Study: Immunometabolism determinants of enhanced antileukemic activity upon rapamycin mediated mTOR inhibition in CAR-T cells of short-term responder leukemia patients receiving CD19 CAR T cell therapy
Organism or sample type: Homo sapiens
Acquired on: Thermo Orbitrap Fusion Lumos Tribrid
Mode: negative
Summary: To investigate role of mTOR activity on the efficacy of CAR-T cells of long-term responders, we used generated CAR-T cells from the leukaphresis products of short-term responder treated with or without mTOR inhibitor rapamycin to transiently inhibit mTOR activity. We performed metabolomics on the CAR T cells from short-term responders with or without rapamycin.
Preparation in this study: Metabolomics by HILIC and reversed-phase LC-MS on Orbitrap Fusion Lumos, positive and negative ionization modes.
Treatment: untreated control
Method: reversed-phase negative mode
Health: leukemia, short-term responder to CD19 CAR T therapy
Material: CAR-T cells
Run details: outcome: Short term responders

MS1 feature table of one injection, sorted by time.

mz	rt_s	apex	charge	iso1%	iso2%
1035.459	62	3.5e5	-	-	-
1075.792	62	3.5e5	-	-	-
1053.131	62	3.4e5	-	-	-
1344.746	62	3.1e5	-	-	-
1311.253	62	3.0e5	-	-	-
962.147	62	3.0e5	-	-	-
586.882	62	3.0e5	-	-	-
1157.260	62	2.9e5	2	99	-
1053.464	62	2.9e5	-	-	-
1243.266	62	2.7e5	-	-	-
1144.114	62	2.7e5	-	-	-
1234.094	62	2.7e5	-	-	-
654.871	62	2.7e5	-	-	-
1103.781	62	2.6e5	-	-	-
1171.769	62	2.3e5	-	-	-
1394.713	62	2.2e5	-	-	-
1081.451	62	2.0e5	-	-	-
1302.080	62	1.8e5	-	-	-
1190.751	63	6.6e5	1	49	-
1047.292	63	5.8e5	2	129	-
646.856	63	5.7e5	-	-	-
817.323	63	5.7e5	2	118	-
1156.759	63	5.3e5	1	55	-
1224.745	63	5.1e5	1	45	-
673.361	63	4.9e5	-	-	-
1021.284	63	4.6e5	2	95	-
1318.738	63	4.5e5	1	46	-
1326.726	63	4.3e5	-	-	-
596.885	63	4.2e5	-	-	-
1126.109	63	4.1e5	-	-	-
984.808	63	4.1e5	-	-	-
1258.740	63	3.6e5	-	-	-
631.381	63	3.4e5	2	94	-
1108.772	63	3.3e5	-	-	-
1194.095	63	3.3e5	-	-	-
1123.266	63	3.2e5	2	116	-
1292.733	63	3.2e5	-	-	-
518.895	63	3.0e5	-	-	-
1360.720	63	2.9e5	-	-	-
1086.108	63	2.9e5	-	-	-
1191.253	63	2.7e5	2	120	-
1058.789	63	2.6e5	-	-	-
1035.793	63	2.6e5	3	96	-
1199.422	63	2.4e5	3	175	-
1029.272	63	2.1e5	2	193	-
1488.706	63	1.9e5	-	-	-
1225.246	63	1.7e5	2	136	-
246.945	64	6.2e5	-	-	-
885.310	64	6.1e5	2	104	-
987.291	64	5.9e5	2	81	-
1164.745	64	5.9e5	-	-	-
749.335	64	4.8e5	2	127	-
919.303	64	4.7e5	2	126	-
1062.764	64	4.7e5	-	-	-
1232.733	64	4.5e5	-	-	-
1130.751	64	4.4e5	-	-	-
953.297	64	4.3e5	2	126	-
486.869	64	3.2e5	-	-	-
1089.272	64	3.0e5	2	111	-
1055.278	64	2.9e5	2	161	-
1018.121	64	2.8e5	-	-	-
382.920	64	2.6e5	-	-	-
825.310	64	2.2e5	-	-	-
1266.725	64	2.2e5	-	-	-
196.947	64	1.8e5	-	-	-
994.777	64	6.7e5	1	36	-
908.769	64	6.1e5	-	-	-
636.820	64	6.0e5	-	-	-
790.814	64	6.0e5	-	-	-
976.756	64	5.5e5	-	-	-
348.896	64	5.3e5	-	-	-
722.827	64	5.2e5	-	-	-
783.329	64	5.1e5	2	121	-
568.832	64	4.1e5	-	-	-
1044.744	64	3.2e5	-	-	-
266.933	64	2.3e5	-	-	-
730.817	64	1.9e5	-	-	-
930.888	65	6.3e5	-	-	-
964.883	65	5.5e5	-	-	-
812.939	66	6.1e5	-	-	-
744.951	66	4.7e5	-	-	-
676.963	66	4.1e5	-	-	-
608.976	66	2.4e5	-	-	-
389.040	66	5.7e5	-	-	-
531.932	66	5.4e5	-	-	-
349.069	66	4.2e5	-	-	-
599.920	66	4.1e5	-	-	-
649.122	66	3.2e5	-	-	-
303.914	66	1.2e5	-	-	-
258.916	66	1.0e5	-	-	-
110.970	66	9.5e4	-	-	-
199.034	67	6.7e5	-	-	-
656.039	67	5.3e5	-	-	-
391.127	67	4.6e5	-	-	-
450.002	67	4.0e5	-	-	-
222.000	67	3.6e5	-	-	-
517.989	67	3.4e5	1	39	-
172.023	67	3.4e5	-	-	-
349.024	67	3.3e5	-	-	-
513.146	67	3.2e5	-	-	-
780.144	67	3.2e5	-	-	-
295.050	67	3.1e5	-	-	-
541.117	67	3.0e5	-	-	-
281.037	67	2.9e5	-	-	-
444.997	67	2.2e5	-	-	-
184.916	67	2.1e5	-	-	-
604.025	67	2.1e5	-	-	-
527.102	67	2.0e5	-	-	-
289.987	67	1.8e5	-	-	-
411.931	67	1.7e5	-	-	-
479.919	67	1.7e5	-	-	-
104.035	67	1.6e5	-	-	-
235.076	67	1.6e5	-	-	-
267.021	67	1.3e5	-	-	-
481.935	67	1.2e5	-	-	-
297.047	67	1.2e5	-	-	-
522.059	67	1.0e5	-	-	-
468.080	67	1.0e5	-	-	-
275.987	67	8.5e4	-	-	-
377.009	68	6.2e5	-	-	-
496.096	68	4.9e5	-	-	-
382.014	68	4.3e5	-	-	-
473.130	68	3.5e5	1	48	-
712.156	68	3.4e5	-	-	-
564.083	68	2.8e5	-	-	-
207.999	68	2.7e5	-	-	-
599.073	68	2.7e5	-	-	-
400.093	68	2.5e5	-	-	-
688.189	68	1.7e5	-	-	-
632.071	68	1.7e5	-	-	-
343.944	68	1.6e5	-	-	-
439.978	68	1.5e5	-	-	-
468.049	68	1.4e5	-	-	-
454.071	68	1.3e5	-	-	-
413.948	68	1.3e5	-	-	-
113.036	68	1.3e5	-	-	-
496.020	68	1.2e5	-	-	-
524.006	68	1.2e5	-	-	-
586.976	68	1.1e5	-	-	-
192.929	68	9.2e4	-	-	-
414.017	68	8.6e4	-	-	-
239.903	68	8.4e4	-	-	-
277.973	68	6.0e5	-	-	-
400.062	68	4.0e5	-	-	-
392.111	68	3.7e5	-	-	-
417.155	68	3.5e5	-	-	-
406.979	68	3.1e5	-	-	-
371.990	68	3.1e5	-	-	-
278.043	68	2.9e5	-	-	-
420.158	68	2.9e5	-	-	-
287.008	68	2.3e5	-	-	-
791.165	68	2.2e5	-	-	-
360.047	68	2.0e5	-	-	-
474.966	68	2.0e5	-	-	-
666.208	68	2.0e5	-	-	-
301.009	68	1.8e5	-	-	-
200.018	68	1.8e5	-	-	-
552.139	68	1.7e5	-	-	-
428.033	68	1.6e5	-	-	-
444.083	68	1.5e5	-	-	-
345.960	68	1.4e5	-	-	-
186.038	68	1.3e5	-	-	-
484.013	68	1.3e5	-	-	-
620.127	68	1.2e5	-	-	-
251.032	68	1.2e5	-	-	-
591.079	68	1.2e5	-	-	-
378.132	68	1.1e5	-	-	-
439.055	68	1.1e5	-	-	-
368.997	68	1.1e5	-	-	-
174.956	68	1.0e5	-	-	-
207.969	68	1.0e5	-	-	-
422.953	68	7.8e4	-	-	-
553.123	69	5.3e5	1	22	-
575.105	69	4.8e5	1	17	-
338.991	69	3.4e5	-	-	-
127.051	69	3.2e5	-	-	-
125.007	69	2.8e5	-	-	-
678.082	69	2.2e5	-	-	-
700.120	69	1.8e5	-	-	-
530.008	69	1.7e5	-	-	-
173.926	69	1.5e5	-	-	-
545.172	69	1.5e5	-	-	-
722.101	69	1.4e5	-	-	-
300.082	69	1.3e5	-	-	-
125.004	69	1.3e5	-	-	-
424.970	69	1.3e5	-	-	-
656.099	69	1.2e5	-	-	-
483.075	69	1.2e5	-	-	-
546.141	69	1.2e5	-	-	-
485.988	69	1.1e5	-	-	-
422.101	69	1.1e5	-	-	-
404.066	69	9.1e4	-	-	-
176.000	69	8.4e4	-	-	-
322.063	69	8.3e4	-	-	-
386.021	69	8.3e4	-	-	-
410.922	69	8.0e4	-	-	-
597.996	69	7.9e4	-	-	-
222.015	69	7.4e4	-	-	-
551.063	69	7.4e4	-	-	-
383.012	69	6.1e5	-	-	-
462.021	69	6.0e5	-	-	-
304.003	69	5.9e5	-	-	-
132.923	69	5.5e5	-	-	-
130.051	69	4.8e5	-	-	-
418.001	69	4.4e5	-	-	-
263.925	69	4.4e5	1	13	-
268.930	69	4.4e5	-	-	-
279.027	69	4.3e5	-	-	-
301.065	69	3.9e5	-	-	-
314.097	69	3.8e5	-	-	-
205.922	69	3.1e5	-	-	-
286.978	69	3.0e5	-	-	-
506.041	69	2.9e5	1	32	-
336.079	69	2.9e5	-	-	-
330.999	69	2.8e5	-	-	-
451.000	69	2.8e5	-	-	-
118.051	69	2.6e5	-	-	-
361.045	69	2.4e5	-	-	-
356.982	69	2.0e5	-	-	-
282.036	69	1.7e5	-	-	-
309.017	69	1.7e5	-	-	-
323.048	69	1.6e5	-	-	-
325.125	69	1.6e5	-	-	-
432.088	69	1.6e5	-	-	-
587.036	69	1.6e5	-	-	-
309.047	69	1.5e5	-	-	-
597.144	69	1.4e5	-	-	-
319.977	69	1.3e5	-	-	-
370.929	69	1.3e5	-	-	-
269.938	69	1.3e5	-	-	-
265.047	69	1.3e5	-	-	-
279.982	69	1.2e5	-	-	-
477.995	69	1.2e5	-	-	-
345.028	69	1.1e5	-	-	-
414.950	69	1.0e5	-	-	-
470.043	69	1.0e5	-	-	-
106.981	69	9.5e4	-	-	-
116.921	69	9.0e4	-	-	-
580.055	69	9.0e4	-	-	-
301.024	69	8.5e4	-	-	-
251.018	69	8.3e4	-	-	-
574.029	69	8.3e4	-	-	-
466.973	69	8.0e4	-	-	-
484.059	70	4.7e5	-	-	-
346.010	70	3.8e5	-	-	-
304.071	70	3.5e5	-	-	-
433.057	70	3.4e5	-	-	-
154.027	70	3.3e5	-	-	-
102.056	70	3.3e5	-	-	-
323.979	70	3.0e5	-	-	-
198.936	70	3.0e5	-	-	-
379.021	70	2.5e5	-	-	-
494.194	70	2.5e5	-	-	-
161.046	70	2.5e5	-	-	-
200.973	70	2.0e5	-	-	-
353.037	70	2.0e5	-	-	-
244.963	70	1.9e5	-	-	-
462.078	70	1.9e5	-	-	-
411.075	70	1.9e5	-	-	-
146.939	70	1.9e5	-	-	-
375.019	70	1.9e5	-	-	-
455.095	70	1.7e5	-	-	-
383.084	70	1.7e5	-	-	-
427.032	70	1.6e5	-	-	-
307.946	70	1.6e5	-	-	-
358.956	70	1.6e5	-	-	-
398.986	70	1.5e5	-	-	-
324.980	70	1.4e5	-	-	-
498.091	70	1.4e5	-	-	-
401.003	70	1.3e5	-	-	-
419.082	70	1.2e5	-	-	-
437.965	70	1.2e5	-	-	-
329.112	70	1.2e5	-	-	-
218.010	70	1.2e5	-	-	-
129.936	70	1.2e5	-	-	-
108.013	70	1.1e5	-	-	-
354.047	70	1.1e5	-	-	-
298.114	70	1.1e5	-	-	-
405.066	70	1.1e5	-	-	-
231.932	70	1.0e5	-	-	-
147.043	70	1.0e5	-	-	-
261.978	70	9.3e4	-	-	-
528.106	70	8.3e4	-	-	-
255.009	70	7.3e4	-	-	-
261.851	70	7.2e4	-	-	-
403.149	70	6.4e5	-	-	-
144.924	70	6.1e5	-	-	-
100.934	70	5.4e5	-	-	-
245.971	70	3.7e5	-	-	-
370.088	70	3.7e5	-	-	-
251.989	70	2.8e5	-	-	-
253.086	70	2.6e5	-	-	-
374.031	70	1.9e5	-	-	-
113.024	70	1.6e5	-	-	-
139.985	70	1.3e5	-	-	-
143.035	70	1.1e5	-	-	-
114.934	71	3.9e5	-	-	-
183.971	71	2.5e5	-	-	-
118.927	71	2.4e5	-	-	-
278.981	71	1.5e5	-	-	-
376.102	71	1.4e5	-	-	-
181.966	71	1.4e5	-	-	-
307.115	71	8.0e4	-	-	-
142.975	72	6.0e5	-	-	-
465.794	72	6.0e5	1	36	-
316.854	72	5.0e5	-	-	-
132.868	72	4.3e5	-	-	-
406.020	72	4.2e5	-	-	-
445.054	72	4.2e5	-	-	-
439.921	72	3.8e5	-	-	-
231.863	72	3.6e5	-	-	-
378.013	72	3.6e5	-	-	-
345.835	72	3.3e5	-	-	-
537.897	72	3.2e5	-	-	-
674.783	72	3.1e5	-	-	-
576.805	72	3.0e5	-	-	-
691.968	72	2.8e5	-	-	-
497.972	72	2.8e5	-	-	-
595.949	72	2.7e5	-	-	-
585.753	72	2.7e5	-	-	-
384.037	72	2.2e5	-	-	-
789.944	72	2.1e5	-	-	-
204.004	72	1.9e5	-	-	-
208.947	72	1.5e5	-	-	-
225.897	72	1.5e5	-	-	-
412.031	72	1.2e5	-	-	-
294.872	72	1.1e5	-	-	-
301.054	72	1.1e5	-	-	-
233.860	72	1.1e5	-	-	-
167.997	72	1.1e5	-	-	-
348.844	72	9.0e4	-	-	-
327.825	72	9.0e4	-	-	-
206.002	72	7.4e4	-	-	-
563.771	72	6.7e5	-	-	-
572.009	72	6.6e5	-	-	-
232.903	72	6.6e5	-	-	-
639.767	72	6.4e5	-	-	-
403.794	72	6.0e5	-	-	-
428.857	72	5.5e5	-	-	-
608.837	72	5.4e5	-	-	-
333.060	72	5.0e5	-	-	-
284.843	72	5.0e5	-	-	-
296.895	72	5.0e5	-	-	-
728.796	72	4.9e5	-	-	-
352.862	72	4.8e5	-	-	-
661.749	72	4.5e5	-	-	-
178.940	72	4.5e5	-	-	-
669.986	72	4.4e5	-	-	-
759.725	72	4.3e5	-	-	-
450.839	72	4.3e5	-	-	-
475.990	72	4.2e5	-	-	-
548.815	72	4.0e5	-	-	-
648.004	72	3.9e5	-	-	-
446.821	72	3.7e5	-	-	-
289.033	72	3.6e5	-	-	-
294.070	72	3.0e5	-	-	-
186.965	72	3.0e5	-	-	-
394.846	72	2.9e5	-	-	-
417.939	72	2.9e5	-	-	-
357.000	72	2.8e5	-	-	-
316.910	72	2.7e5	-	-	-
683.730	72	2.7e5	-	-	-
646.792	72	2.6e5	-	-	-
276.884	72	2.6e5	-	-	-
308.099	72	2.6e5	-	-	-
472.820	72	2.4e5	-	-	-
570.797	72	2.2e5	-	-	-
294.928	72	2.2e5	-	-	-
414.887	72	2.2e5	-	-	-
772.759	72	2.1e5	-	-	-
526.832	72	2.1e5	-	-	-
405.792	72	2.0e5	-	-	-
414.831	72	2.0e5	-	-	-
706.814	72	1.9e5	-	-	-
573.966	72	1.9e5	-	-	-
781.707	72	1.9e5	-	-	-
241.012	72	1.8e5	-	-	-
848.754	72	1.8e5	-	-	-
826.772	72	1.7e5	-	-	-
537.316	72	1.7e5	-	-	-
218.933	72	1.7e5	-	-	-
468.803	72	1.7e5	-	-	-
346.843	72	1.7e5	-	-	-
305.817	72	1.6e5	-	-	-
488.327	72	1.6e5	-	-	-
857.702	72	1.6e5	-	-	-
501.771	72	1.6e5	-	-	-
256.876	72	1.5e5	-	-	-
581.830	72	1.5e5	-	-	-
597.296	72	1.4e5	-	-	-
378.982	72	1.4e5	-	-	-
267.821	72	1.4e5	-	-	-
879.684	72	1.2e5	-	-	-
354.851	72	1.2e5	-	-	-
586.305	72	1.1e5	-	-	-
646.284	72	1.1e5	-	-	-
766.751	72	1.1e5	-	-	-
608.286	72	1.1e5	-	-	-
406.802	72	1.1e5	-	-	-
566.779	72	1.1e5	-	-	-
